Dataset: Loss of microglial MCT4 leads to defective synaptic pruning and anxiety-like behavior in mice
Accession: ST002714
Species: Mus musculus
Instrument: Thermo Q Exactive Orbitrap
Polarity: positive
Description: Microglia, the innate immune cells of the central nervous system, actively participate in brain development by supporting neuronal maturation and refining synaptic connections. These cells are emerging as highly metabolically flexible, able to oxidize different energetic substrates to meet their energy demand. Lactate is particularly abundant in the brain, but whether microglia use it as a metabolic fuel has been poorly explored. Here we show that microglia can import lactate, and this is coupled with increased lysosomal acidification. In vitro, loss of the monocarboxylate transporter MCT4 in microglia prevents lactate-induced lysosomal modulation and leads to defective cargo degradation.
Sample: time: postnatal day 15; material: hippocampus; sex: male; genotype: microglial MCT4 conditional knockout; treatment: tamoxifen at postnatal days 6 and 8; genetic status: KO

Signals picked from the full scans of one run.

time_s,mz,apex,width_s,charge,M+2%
142,298.274,2.1e4,2,-,-
142,280.264,1.8e4,2,-,-
142,408.363,2.8e3,3,-,-
142,305.269,6.7e3,2,-,-
142,388.228,6.3e3,7,-,-
142,722.507,4.1e3,3,1,-
142,414.254,2.3e3,7,-,-
143,111.020,1.8e4,3,-,-
143,84.058,1.6e4,4,-,-
143,89.507,1.3e4,7,-,-
143,278.248,1.0e4,3,1,-
143,152.022,9.6e3,3,-,-
143,170.118,6.8e3,2,-,-
143,678.481,5.2e3,2,-,-
143,634.454,4.7e3,3,-,-
143,101.071,4.4e5,29,-,-
143,590.427,3.6e3,2,-,-
144,546.401,4.3e3,2,-,-
144,84.058,1.3e4,4,-,-
144,327.272,1.1e4,19,1,-
144,462.304,3.9e3,4,-,-
144,85.504,3.0e3,9,-,-
144,109.101,2.5e3,3,-,-
145,172.133,9.3e3,2,-,-
145,142.123,3.0e3,5,-,-
145,87.398,2.4e3,3,-,-
145,650.440,2.3e3,11,-,-
145,144.982,3.9e5,4,-,-
145,132.035,3.7e3,7,-,-
145,89.953,2.6e3,6,-,-
145,444.764,2.5e3,5,-,-
145,822.530,2.2e3,5,-,-
146,526.293,6.3e4,3,1,6
146,84.508,4.0e4,5,-,-
146,816.555,3.8e4,5,1,14
146,424.342,2.2e4,9,1,-
146,86.951,2.0e4,11,-,-
146,87.062,9.2e3,18,-,-
146,184.074,8.8e3,5,-,-
146,84.284,7.0e3,7,-,-
